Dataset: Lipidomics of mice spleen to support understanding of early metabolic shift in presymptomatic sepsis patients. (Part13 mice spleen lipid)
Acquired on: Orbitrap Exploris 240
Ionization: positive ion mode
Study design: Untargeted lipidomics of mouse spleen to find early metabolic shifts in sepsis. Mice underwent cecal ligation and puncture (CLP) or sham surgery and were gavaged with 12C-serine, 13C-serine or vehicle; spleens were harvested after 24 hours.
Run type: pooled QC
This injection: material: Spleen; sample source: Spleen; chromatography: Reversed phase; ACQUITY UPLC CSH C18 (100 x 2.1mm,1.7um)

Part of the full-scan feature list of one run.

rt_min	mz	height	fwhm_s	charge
3.55	473.318	1.4e6	4	-
3.55	640.230	5.7e5	5	-
3.56	368.425	3.3e6	5	-
3.56	369.428	1.5e6	4	-
3.56	584.452	9.2e5	4	-
3.56	672.242	7.1e5	11	-
3.57	297.082	6.8e6	5	-
3.57	559.074	5.9e6	4	1
3.57	503.107	5.6e6	4	-
3.57	281.052	4.2e6	5	1
3.57	300.061	3.7e6	5	-
3.57	504.108	3.2e6	4	1
3.57	225.043	3.1e6	4	-
3.57	631.194	2.7e6	12	1
3.57	301.058	2.4e6	4	1
3.57	203.086	2.2e6	3	-
3.57	543.101	1.7e6	4	-
3.57	224.063	1.6e6	4	-
3.57	298.082	1.5e6	5	-
3.57	227.022	1.3e6	4	-
3.57	505.086	1.3e6	6	1
3.57	225.061	1.2e6	4	-
3.57	489.055	1.1e6	3	1
3.57	544.100	1.1e6	3	1
3.57	283.030	7.4e5	4	-
3.57	341.109	5.8e5	5	-
3.59	564.160	2.6e6	3	1
3.59	552.160	1.8e6	5	1
3.59	539.102	1.6e6	3	-
3.59	838.178	1.4e6	4	1
3.59	658.226	9.6e5	5	-
3.59	248.059	8.7e5	4	-
3.59	360.362	6.7e5	40	-
3.59	322.078	5.1e5	4	-
3.59	539.076	5.0e5	4	-
3.60	852.230	1.3e6	4	1
3.60	688.198	1.1e6	5	-
3.60	689.200	9.9e5	3	1
3.60	803.141	8.4e5	3	1
3.60	908.293	7.1e5	2	-
3.60	535.134	5.6e5	3	-
3.61	499.107	1.6e6	4	1
3.62	355.070	7.4e6	4	1
3.63	723.588	4.8e6	5	1
3.63	362.298	2.7e6	4	2
3.63	483.133	6.9e5	3	-
3.63	374.099	6.1e5	5	-
3.64	688.161	4.1e6	5	1
3.65	312.326	9.3e5	4	1
3.65	716.193	6.7e5	5	1
3.66	562.402	1.1e6	4	1
3.66	489.313	5.1e5	3	1
3.69	504.360	5.3e6	2	1
3.69	762.180	3.2e6	5	-
3.69	518.376	2.7e6	3	-
3.69	481.284	1.4e6	3	-
3.69	560.423	1.1e6	3	1
3.69	745.154	1.0e6	4	-
3.69	497.258	7.4e5	3	-
3.69	582.208	5.6e5	3	1
3.70	763.181	2.7e6	5	1
3.73	651.147	4.4e6	6	-
3.73	389.112	3.9e6	4	-
3.73	281.051	3.7e6	6	-
3.74	224.063	7.1e6	4	-
3.74	520.139	4.7e6	5	1
3.74	248.059	4.4e6	5	-
3.75	716.228	5.8e6	10	1
3.75	227.022	5.4e6	5	-
3.75	652.146	5.0e6	5	-
3.75	227.452	3.5e6	3	-
3.76	728.229	5.7e6	6	-
3.76	743.240	5.6e6	6	-
3.77	225.060	5.6e6	6	-
3.78	726.140	5.3e6	8	-
3.78	727.142	4.1e6	7	-
3.79	521.117	7.5e6	4	-
3.79	522.118	4.8e6	3	-
3.79	762.179	4.4e6	4	1
3.79	523.116	3.1e6	3	-
3.80	633.151	4.5e6	3	-
3.80	657.227	3.3e6	4	-
3.80	649.123	2.9e6	3	-
3.80	658.224	2.4e6	3	-
3.83	852.231	1.7e6	4	-
3.83	539.146	8.4e5	6	-
3.84	572.422	3.3e6	5	1
3.84	554.176	2.6e6	33	-
3.84	853.230	1.7e6	3	-
3.84	522.204	6.3e5	12	-
3.85	354.409	2.1e6	5	-
3.85	719.228	1.3e6	5	-
3.85	499.333	1.2e6	4	-
3.85	537.149	7.1e5	18	-
3.86	388.394	1.3e6	54	-
3.86	612.165	1.2e6	5	-
3.86	613.165	9.3e5	6	1
3.88	669.156	2.8e6	3	-
3.88	670.156	2.2e6	3	-
3.88	709.147	1.8e6	3	-
